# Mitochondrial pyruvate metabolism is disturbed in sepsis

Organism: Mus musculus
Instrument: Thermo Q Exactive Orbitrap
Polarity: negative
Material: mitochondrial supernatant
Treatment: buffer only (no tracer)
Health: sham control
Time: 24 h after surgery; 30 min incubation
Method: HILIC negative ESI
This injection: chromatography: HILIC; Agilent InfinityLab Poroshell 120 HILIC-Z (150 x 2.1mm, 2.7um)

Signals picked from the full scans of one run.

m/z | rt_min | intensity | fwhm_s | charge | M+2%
241.144 | 24.87 | 3.3e5 | 20 | - | -
361.196 | 24.87 | 3.2e5 | 17 | - | -
157.100 | 24.88 | 3.5e5 | 18 | - | -
226.150 | 24.90 | 5.2e5 | 11 | - | -
299.204 | 24.91 | 4.5e6 | 18 | - | -
156.106 | 24.91 | 5.3e5 | 11 | - | -
130.087 | 24.91 | 3.0e5 | 32 | - | -
296.149 | 24.92 | 1.4e6 | 32 | 1 | -
138.092 | 24.92 | 7.4e5 | 17 | - | -
398.126 | 24.92 | 3.1e5 | 13 | - | -
411.121 | 24.93 | 6.2e5 | 12 | - | -
253.155 | 24.93 | 3.0e5 | 18 | - | -
181.123 | 24.94 | 3.6e5 | 58 | - | -
220.097 | 24.95 | 6.6e5 | 20 | - | -
255.207 | 24.95 | 6.5e5 | 17 | - | -
312.180 | 24.96 | 4.3e6 | 71 | 1 | -
238.108 | 24.96 | 3.4e6 | 13 | 1 | -
375.277 | 24.96 | 1.3e6 | 27 | - | -
209.118 | 24.96 | 6.9e5 | 32 | - | -
306.133 | 24.96 | 6.5e5 | 13 | - | -
300.208 | 24.96 | 3.3e5 | 11 | - | -
402.296 | 24.96 | 3.2e5 | 24 | - | -
114.020 | 24.96 | 3.0e5 | 6 | - | -
329.206 | 24.96 | 1.1e6 | 22 | - | -
556.360 | 24.96 | 5.1e5 | 16 | - | -
334.177 | 24.96 | 4.4e5 | 37 | - | -
427.317 | 24.96 | 3.9e5 | 30 | - | -
339.299 | 24.98 | 4.4e6 | 32 | 1 | -
323.196 | 24.98 | 4.2e5 | 22 | - | -
102.932 | 24.98 | 3.0e5 | 27 | - | -
341.206 | 24.99 | 7.7e5 | 28 | - | -
237.160 | 24.99 | 4.7e5 | 35 | - | -
286.128 | 24.99 | 3.1e5 | 19 | - | -
186.077 | 25.01 | 9.7e5 | 26 | - | -
352.156 | 25.01 | 7.4e5 | 129 | - | -
178.124 | 25.01 | 4.4e5 | 40 | - | -
172.134 | 25.01 | 3.6e5 | 76 | - | -
143.127 | 25.01 | 3.5e5 | 13 | - | -
268.154 | 25.02 | 4.6e6 | 25 | - | -
509.359 | 25.02 | 2.0e6 | 16 | 1 | -
144.111 | 25.02 | 5.7e5 | 17 | - | -
377.274 | 25.02 | 4.4e5 | 29 | - | -
348.235 | 25.02 | 3.5e5 | 16 | - | -
236.095 | 25.04 | 4.4e5 | 13 | - | -
343.222 | 25.04 | 3.4e5 | 64 | - | -
407.254 | 25.05 | 4.6e5 | 16 | - | -
483.307 | 25.05 | 3.5e5 | 26 | - | -
574.386 | 25.05 | 3.3e5 | 12 | - | -
314.196 | 25.06 | 1.6e6 | 110 | - | -
269.158 | 25.06 | 7.0e5 | 26 | - | -
321.180 | 25.06 | 6.5e5 | 14 | - | -
211.153 | 25.07 | 2.5e6 | 40 | - | -
281.194 | 25.08 | 8.3e6 | 22 | 1 | -
318.182 | 25.08 | 1.0e6 | 22 | - | -
128.072 | 25.08 | 6.7e5 | 66 | - | -
254.175 | 25.09 | 4.7e6 | 21 | 1 | -
277.191 | 25.09 | 5.4e5 | 17 | - | -
322.164 | 25.09 | 5.1e5 | 24 | - | -
225.149 | 25.09 | 5.0e5 | 20 | - | -
280.182 | 25.09 | 3.3e5 | 14 | - | -
347.232 | 25.10 | 1.7e6 | 16 | - | -
253.167 | 25.10 | 5.6e5 | 17 | - | -
413.264 | 25.11 | 6.0e5 | 28 | - | -
143.108 | 25.12 | 6.4e6 | 20 | - | -
354.190 | 25.13 | 2.7e6 | 15 | 1 | -
252.196 | 25.13 | 1.5e6 | 36 | - | -
255.171 | 25.13 | 4.9e5 | 21 | - | -
320.179 | 25.13 | 3.4e5 | 21 | - | -
338.159 | 25.13 | 3.2e5 | 20 | - | -
356.078 | 25.14 | 3.5e5 | 13 | - | -
199.145 | 25.16 | 3.7e5 | 32 | - | -
401.264 | 25.16 | 3.2e5 | 16 | - | -
187.134 | 25.19 | 4.0e5 | 16 | - | -
393.201 | 25.19 | 3.3e5 | 9 | - | -
183.102 | 25.19 | 3.0e5 | 49 | - | -
239.176 | 25.19 | 5.5e5 | 16 | - | -
165.128 | 25.19 | 3.1e5 | 13 | - | -
222.113 | 25.20 | 1.5e6 | 26 | - | -
296.204 | 25.20 | 8.5e5 | 18 | - | -
327.263 | 25.20 | 3.9e5 | 31 | - | -
153.092 | 25.21 | 6.1e5 | 33 | - | -
303.227 | 25.22 | 1.0e6 | 18 | - | -
294.134 | 25.22 | 3.5e5 | 15 | - | -
99.009 | 25.23 | 8.5e5 | 63 | - | -
522.355 | 25.24 | 5.0e5 | 19 | - | -
320.185 | 25.24 | 3.8e5 | 16 | - | -
265.191 | 25.25 | 3.1e5 | 51 | - | -
305.222 | 25.26 | 3.4e5 | 14 | - | -
356.261 | 25.26 | 3.0e5 | 24 | - | -
185.118 | 25.26 | 3.0e5 | 20 | - | -
295.201 | 25.27 | 5.0e6 | 21 | - | -
284.185 | 25.27 | 2.7e6 | 37 | 1 | -
539.370 | 25.27 | 1.3e6 | 16 | 1 | -
280.154 | 25.27 | 1.0e6 | 78 | - | -
372.321 | 25.27 | 3.5e5 | 30 | - | -
375.212 | 25.27 | 3.2e5 | 7 | - | -
250.217 | 25.27 | 3.2e5 | 25 | - | -
296.185 | 25.28 | 9.7e6 | 36 | - | -
284.149 | 25.28 | 2.5e6 | 14 | 1 | -
348.193 | 25.28 | 9.1e5 | 9 | - | -
367.295 | 25.28 | 8.5e5 | 33 | - | -
344.169 | 25.28 | 5.9e5 | 22 | - | -
412.142 | 25.28 | 4.0e5 | 9 | - | -
208.101 | 25.28 | 3.6e5 | 11 | - | -
285.217 | 25.28 | 3.5e5 | 24 | - | -
241.191 | 25.29 | 1.0e6 | 17 | - | -
271.202 | 25.29 | 3.4e5 | 40 | - | -
230.175 | 25.29 | 3.2e5 | 85 | - | -
357.237 | 25.30 | 1.7e6 | 29 | 1 | -
209.105 | 25.30 | 1.4e6 | 19 | - | -
201.149 | 25.30 | 5.2e5 | 13 | - | -
138.020 | 25.30 | 3.1e5 | 50 | - | -
625.443 | 25.31 | 8.4e5 | 9 | 1 | -
351.263 | 25.31 | 6.4e5 | 25 | - | -
265.131 | 25.31 | 3.5e5 | 21 | - | -
297.217 | 25.32 | 2.0e6 | 34 | 1 | -
301.212 | 25.32 | 1.0e6 | 19 | - | -
328.248 | 25.32 | 4.8e5 | 20 | - | -
400.233 | 25.32 | 3.2e5 | 16 | - | -
299.196 | 25.33 | 3.8e5 | 74 | - | -
86.061 | 25.33 | 3.2e5 | 52 | - | -
271.173 | 25.33 | 3.0e5 | 20 | - | -
244.174 | 25.34 | 4.2e5 | 20 | - | -
314.224 | 25.37 | 5.4e5 | 12 | - | -
312.126 | 25.38 | 1.4e6 | 12 | - | -
154.124 | 25.39 | 1.1e6 | 14 | - | -
236.201 | 25.39 | 6.5e5 | 15 | - | -
239.148 | 25.39 | 3.6e5 | 20 | - | -
303.191 | 25.40 | 2.6e6 | 22 | 1 | -
355.258 | 25.40 | 1.4e6 | 25 | - | -
413.301 | 25.40 | 9.9e5 | 18 | 1 | -
553.385 | 25.41 | 1.5e6 | 10 | 1 | -
467.312 | 25.41 | 1.1e6 | 13 | - | -
355.294 | 25.41 | 5.6e5 | 40 | - | -
538.386 | 25.41 | 3.3e5 | 6 | - | -
469.328 | 25.41 | 3.1e5 | 9 | - | -
184.170 | 25.42 | 1.6e6 | 14 | - | -
481.328 | 25.42 | 1.1e6 | 10 | - | -
253.163 | 25.42 | 3.2e5 | 53 | - | -
293.162 | 25.42 | 3.4e5 | 21 | - | -
555.365 | 25.42 | 3.0e5 | 16 | - | -
484.338 | 25.43 | 5.4e5 | 16 | - | -
291.170 | 25.43 | 3.2e5 | 17 | - | -
425.337 | 25.44 | 6.6e6 | 18 | - | -
498.354 | 25.44 | 8.6e5 | 12 | - | -
536.370 | 25.44 | 3.8e5 | 12 | - | -
257.186 | 25.45 | 3.5e6 | 20 | 1 | -
264.196 | 25.45 | 2.4e6 | 54 | - | -
233.118 | 25.45 | 2.3e6 | 17 | - | -
342.190 | 25.45 | 8.7e5 | 44 | - | -
272.149 | 25.45 | 6.4e5 | 17 | - | -
537.354 | 25.45 | 4.6e5 | 11 | - | -
240.153 | 25.45 | 4.3e5 | 9 | - | -
253.144 | 25.46 | 1.3e6 | 13 | - | -
580.469 | 25.46 | 6.1e5 | 12 | - | -
264.243 | 25.46 | 5.7e5 | 26 | - | -
426.340 | 25.47 | 1.7e6 | 18 | 1 | -
371.253 | 25.47 | 1.3e6 | 41 | - | -
399.285 | 25.47 | 3.3e5 | 29 | - | -
98.061 | 25.48 | 4.0e6 | 38 | - | -
172.958 | 25.48 | 5.8e5 | 63 | - | -
234.121 | 25.48 | 3.4e5 | 17 | - | -
482.331 | 25.49 | 3.3e5 | 8 | - | -
525.391 | 25.50 | 1.9e6 | 10 | 1 | -
317.206 | 25.50 | 1.5e6 | 20 | - | -
523.375 | 25.50 | 1.3e6 | 13 | 1 | -
310.237 | 25.50 | 4.6e5 | 26 | - | -
512.378 | 25.50 | 3.9e5 | 18 | - | -
199.153 | 25.51 | 3.7e5 | 25 | - | -
209.154 | 25.51 | 3.5e5 | 12 | - | -
240.154 | 25.53 | 3.1e5 | 8 | - | -
343.258 | 25.54 | 5.0e6 | 39 | 1 | -
198.150 | 25.54 | 3.0e6 | 26 | - | -
213.149 | 25.54 | 8.7e5 | 18 | - | -
284.131 | 25.54 | 8.3e5 | 16 | - | -
126.092 | 25.54 | 3.3e5 | 25 | - | -
144.111 | 25.54 | 3.2e5 | 16 | - | -
142.124 | 25.55 | 6.0e6 | 26 | 1 | -
283.238 | 25.55 | 2.1e6 | 45 | - | -
171.150 | 25.55 | 1.8e6 | 17 | - | -
511.375 | 25.55 | 1.3e6 | 18 | - | -
325.211 | 25.55 | 1.2e6 | 40 | 1 | -
319.214 | 25.55 | 3.1e5 | 12 | - | -
350.231 | 25.57 | 8.2e5 | 14 | - | -
344.242 | 25.58 | 1.1e7 | 25 | 1 | -
284.222 | 25.58 | 1.1e7 | 24 | 1 | -
260.165 | 25.59 | 6.7e5 | 16 | - | -
315.179 | 25.59 | 3.7e5 | 10 | - | -
337.284 | 25.60 | 2.3e6 | 44 | - | -
343.302 | 25.60 | 1.5e6 | 16 | - | -
320.198 | 25.60 | 1.1e6 | 22 | - | -
139.076 | 25.60 | 1.0e6 | 45 | - | -
371.290 | 25.60 | 3.7e5 | 62 | - | -
284.241 | 25.62 | 4.0e5 | 43 | - | -
386.253 | 25.62 | 3.9e5 | 39 | - | -
356.278 | 25.64 | 3.4e5 | 33 | - | -
342.299 | 25.66 | 7.3e6 | 17 | - | -
297.180 | 25.66 | 3.3e5 | 28 | - | -
339.227 | 25.66 | 1.7e6 | 32 | 1 | -
212.137 | 25.66 | 8.7e5 | 20 | - | -
338.287 | 25.66 | 6.0e5 | 38 | - | -
283.173 | 25.68 | 5.4e5 | 31 | - | -
216.160 | 25.70 | 3.1e5 | 13 | - | -
211.133 | 25.71 | 6.4e6 | 20 | - | -
252.160 | 25.71 | 1.9e6 | 78 | - | -
397.306 | 25.71 | 1.1e6 | 63 | - | -
328.284 | 25.72 | 4.8e6 | 19 | 1 | -
226.181 | 25.72 | 1.7e6 | 37 | - | -
323.196 | 25.72 | 3.4e5 | 43 | - | -
336.180 | 25.72 | 3.3e5 | 60 | - | -
134.025 | 25.72 | 3.1e5 | 49 | - | -
282.170 | 25.73 | 2.7e6 | 89 | - | -
127.113 | 25.73 | 3.5e5 | 19 | - | -
215.165 | 25.73 | 3.3e5 | 15 | - | -
219.050 | 25.73 | 3.1e5 | 43 | - | -
201.149 | 25.74 | 1.5e6 | 14 | - | -
337.211 | 25.77 | 8.8e5 | 13 | - | -
220.134 | 25.78 | 5.2e5 | 26 | - | -
359.225 | 25.78 | 3.9e5 | 82 | - | -
328.230 | 25.78 | 3.7e5 | 37 | - | -
287.204 | 25.78 | 3.1e5 | 17 | - | -
338.195 | 25.79 | 8.6e5 | 32 | - | -
363.227 | 25.79 | 7.6e5 | 17 | - | -
196.170 | 25.79 | 6.4e5 | 19 | - | -
495.343 | 25.79 | 3.2e5 | 22 | - | -
214.144 | 25.80 | 2.3e6 | 48 | - | -
243.179 | 25.81 | 2.0e6 | 18 | - | -
327.227 | 25.81 | 1.9e6 | 41 | - | -
286.201 | 25.81 | 1.9e6 | 25 | - | -
243.159 | 25.81 | 1.2e6 | 10 | - | -
318.227 | 25.81 | 1.0e6 | 57 | - | -
193.123 | 25.82 | 5.6e5 | 23 | - | -
183.139 | 25.83 | 1.3e6 | 34 | - | -
251.152 | 25.83 | 3.1e5 | 16 | - | -
320.185 | 25.84 | 3.3e5 | 20 | - | -
262.144 | 25.85 | 6.1e5 | 16 | - | -
360.256 | 25.85 | 3.6e5 | 13 | - | -
308.185 | 25.86 | 1.4e6 | 29 | 1 | -
100.077 | 25.86 | 9.2e5 | 105 | - | -
155.108 | 25.86 | 8.3e5 | 45 | - | -
357.310 | 25.86 | 7.0e5 | 42 | - | -
156.895 | 25.86 | 3.8e5 | 112 | - | -
393.238 | 25.86 | 3.3e5 | 21 | - | -
359.195 | 25.86 | 3.2e5 | 12 | - | -
196.134 | 25.87 | 2.3e6 | 30 | - | -
298.274 | 25.87 | 1.3e6 | 27 | - | -
297.046 | 25.87 | 4.2e5 | 15 | - | -
250.217 | 25.87 | 3.9e5 | 12 | - | -
301.220 | 25.87 | 3.2e5 | 15 | - | -
310.201 | 25.88 | 8.5e6 | 17 | - | -
159.894 | 25.88 | 4.1e5 | 110 | - | -
269.222 | 25.88 | 4.0e5 | 29 | - | -
282.198 | 25.88 | 3.7e5 | 20 | - | -
359.253 | 25.89 | 1.5e6 | 39 | - | -
223.133 | 25.89 | 1.0e6 | 21 | - | -
445.186 | 25.89 | 3.9e5 | 11 | - | -
283.190 | 25.89 | 3.9e5 | 21 | - | -
248.165 | 25.89 | 3.4e5 | 62 | - | -
285.189 | 25.89 | 3.3e5 | 16 | - | -
366.190 | 25.89 | 3.1e5 | 26 | - | -
299.079 | 25.90 | 3.3e5 | 13 | - | -
365.206 | 25.90 | 3.2e5 | 20 | - | -
311.204 | 25.91 | 1.5e6 | 16 | - | -
335.209 | 25.91 | 5.5e5 | 17 | - | -
309.181 | 25.91 | 3.7e5 | 64 | - | -
336.193 | 25.91 | 3.6e5 | 16 | - | -
423.321 | 25.91 | 3.1e5 | 46 | - | -
329.243 | 25.92 | 1.9e6 | 18 | - | -
265.199 | 25.92 | 4.7e5 | 49 | - | -
91.022 | 25.92 | 3.7e5 | 13 | - | -
271.173 | 25.92 | 3.4e5 | 20 | - | -
240.059 | 25.93 | 1.1e7 | 14 | 1 | -
240.062 | 25.93 | 4.4e6 | 14 | - | -
224.027 | 25.93 | 3.2e6 | 14 | - | -
415.316 | 25.94 | 6.3e5 | 90 | - | -
192.139 | 25.95 | 8.4e5 | 40 | - | -
324.180 | 25.95 | 6.9e5 | 71 | - | -
321.253 | 25.95 | 4.9e5 | 24 | - | -
185.118 | 25.95 | 4.3e5 | 15 | - | -
304.167 | 25.95 | 3.5e5 | 25 | - | -
343.222 | 25.95 | 3.2e5 | 16 | - | -
339.190 | 25.96 | 3.2e5 | 10 | - | -
383.290 | 25.97 | 6.2e5 | 31 | - | -
325.200 | 25.97 | 5.4e5 | 19 | - | -
186.150 | 25.98 | 1.7e6 | 34 | - | -
242.055 | 25.98 | 7.6e5 | 13 | - | -
162.893 | 25.98 | 6.8e5 | 102 | - | -
368.206 | 25.98 | 5.2e5 | 94 | - | -
325.284 | 25.98 | 3.8e5 | 45 | - | -
182.155 | 25.98 | 3.3e5 | 20 | - | -
299.185 | 25.98 | 3.2e5 | 12 | - | -
187.061 | 25.98 | 3.0e5 | 28 | - | -
102.056 | 25.99 | 1.9e6 | 21 | - | -
292.191 | 25.99 | 1.9e6 | 13 | 1 | -
242.059 | 25.99 | 4.3e5 | 13 | - | -
370.233 | 25.99 | 4.2e5 | 18 | - | -
330.246 | 25.99 | 3.8e5 | 14 | - | -
399.285 | 25.99 | 3.5e5 | 26 | - | -
338.268 | 25.99 | 3.1e5 | 13 | - | -
326.159 | 25.99 | 3.0e5 | 12 | - | -
316.211 | 26.00 | 1.3e6 | 22 | - | -
173.909 | 26.00 | 5.9e5 | 86 | - | -
174.908 | 26.00 | 5.8e5 | 96 | - | -
484.375 | 26.00 | 4.7e5 | 16 | - | -
282.225 | 26.00 | 4.1e5 | 23 | - | -
411.321 | 26.02 | 6.8e5 | 60 | - | -
178.911 | 26.02 | 3.6e5 | 83 | - | -
100.926 | 26.02 | 3.3e5 | 29 | - | -
334.248 | 26.03 | 3.7e6 | 15 | 1 | -
170.910 | 26.04 | 5.7e5 | 85 | - | -
175.909 | 26.04 | 3.6e5 | 59 | - | -
561.402 | 26.04 | 3.2e5 | 7 | - | -
176.909 | 26.05 | 8.6e5 | 91 | - | -
291.170 | 26.05 | 7.0e5 | 16 | - | -
267.207 | 26.06 | 8.2e5 | 42 | - | -
322.200 | 26.06 | 7.9e5 | 67 | - | -
327.263 | 26.06 | 5.2e5 | 20 | - | -
215.148 | 26.06 | 3.2e5 | 25 | - | -
340.303 | 26.06 | 3.0e5 | 9 | - | -
160.893 | 26.07 | 4.2e5 | 110 | - | -
327.191 | 26.07 | 3.3e5 | 18 | - | -
415.353 | 26.07 | 3.1e5 | 25 | - | -
330.182 | 26.07 | 3.0e5 | 12 | - | -
354.226 | 26.09 | 7.7e6 | 20 | 1 | -
397.233 | 26.09 | 4.6e5 | 36 | - | -
469.364 | 26.10 | 4.1e5 | 48 | - | -
172.908 | 26.10 | 3.3e5 | 78 | - | -
237.136 | 26.11 | 5.1e5 | 27 | - | -
485.195 | 26.11 | 3.2e5 | 9 | - | -
271.202 | 26.11 | 3.2e5 | 18 | - | -
187.134 | 26.13 | 8.3e5 | 15 | - | -
334.177 | 26.13 | 3.3e5 | 41 | - | -
296.204 | 26.14 | 3.3e5 | 28 | - | -
283.103 | 26.15 | 2.4e6 | 238 | - | -
335.232 | 26.15 | 5.9e5 | 47 | - | -
385.305 | 26.16 | 3.6e6 | 32 | 1 | -
368.315 | 26.16 | 6.1e5 | 20 | - | -
167.144 | 26.16 | 3.3e5 | 10 | - | -
257.194 | 26.17 | 3.8e5 | 27 | - | -
313.164 | 26.17 | 3.6e5 | 10 | - | -
303.227 | 26.17 | 3.3e5 | 17 | - | -
421.269 | 26.17 | 3.2e5 | 20 | - | -
365.243 | 26.20 | 2.0e6 | 24 | - | -
185.118 | 26.20 | 3.3e5 | 14 | - | -
167.071 | 26.21 | 4.4e5 | 28 | - | -
346.258 | 26.22 | 3.8e5 | 23 | - | -
279.207 | 26.23 | 1.5e6 | 27 | 1 | -
384.257 | 26.23 | 1.1e6 | 20 | - | -
224.129 | 26.24 | 3.7e6 | 25 | - | -
140.108 | 26.24 | 2.2e6 | 20 | - | -
194.155 | 26.24 | 7.8e5 | 20 | - | -
110.025 | 26.24 | 3.1e5 | 14 | - | -
239.066 | 26.25 | 1.5e6 | 12 | - | -
143.127 | 26.25 | 5.1e5 | 13 | - | -
296.131 | 26.25 | 5.0e5 | 20 | - | -
366.246 | 26.25 | 4.6e5 | 21 | - | -
359.209 | 26.25 | 3.8e5 | 17 | - | -
381.310 | 26.25 | 3.5e5 | 21 | - | -
395.254 | 26.26 | 1.1e6 | 14 | - | -
236.105 | 26.26 | 1.0e6 | 12 | - | -
383.253 | 26.28 | 5.2e6 | 20 | - | -
326.195 | 26.28 | 2.3e6 | 98 | - | -
220.146 | 26.28 | 3.6e5 | 9 | - | -
221.165 | 26.28 | 3.0e5 | 10 | - | -
199.189 | 26.29 | 3.4e6 | 12 | - | -
250.180 | 26.29 | 1.1e6 | 43 | - | -
221.154 | 26.29 | 7.9e5 | 13 | - | -
255.179 | 26.29 | 4.9e5 | 34 | - | -
250.144 | 26.30 | 1.1e6 | 54 | - | -
196.170 | 26.30 | 3.0e5 | 9 | - | -
323.232 | 26.32 | 3.4e6 | 22 | 1 | -
416.020 | 26.32 | 1.6e6 | 16 | - | -
355.222 | 26.32 | 8.8e5 | 39 | - | -
264.159 | 26.32 | 6.7e5 | 79 | - | -
393.347 | 26.32 | 3.7e5 | 27 | - | -
326.232 | 26.33 | 8.0e6 | 19 | 1 | -
381.238 | 26.33 | 6.7e5 | 138 | - | -
358.241 | 26.33 | 3.2e5 | 18 | - | -
227.176 | 26.35 | 1.5e6 | 16 | - | -
427.353 | 26.35 | 4.6e5 | 32 | - | -
183.186 | 26.36 | 1.6e6 | 15 | - | -
351.227 | 26.36 | 5.2e5 | 47 | - | -
225.132 | 26.36 | 5.0e5 | 23 | - | -
309.169 | 26.36 | 4.9e5 | 13 | - | -
251.176 | 26.36 | 4.8e5 | 21 | - | -
309.253 | 26.36 | 4.4e5 | 16 | - | -
327.199 | 26.36 | 4.1e5 | 112 | - | -
387.248 | 26.36 | 3.8e5 | 21 | - | -
334.200 | 26.36 | 4.7e5 | 140 | - | -
174.113 | 26.37 | 8.0e5 | 92 | - | -
384.201 | 26.37 | 4.4e5 | 18 | - | -
181.171 | 26.37 | 3.6e5 | 10 | - | -
298.220 | 26.37 | 3.5e5 | 18 | - | -
210.186 | 26.37 | 3.1e5 | 11 | - | -
236.128 | 26.38 | 4.1e6 | 22 | - | -
225.160 | 26.38 | 3.4e5 | 17 | - | -
453.441 | 26.38 | 3.0e5 | 9 | - | -
363.227 | 26.40 | 1.0e6 | 21 | - | -
315.191 | 26.40 | 7.9e5 | 21 | - | -
449.264 | 26.41 | 3.3e5 | 16 | - | -
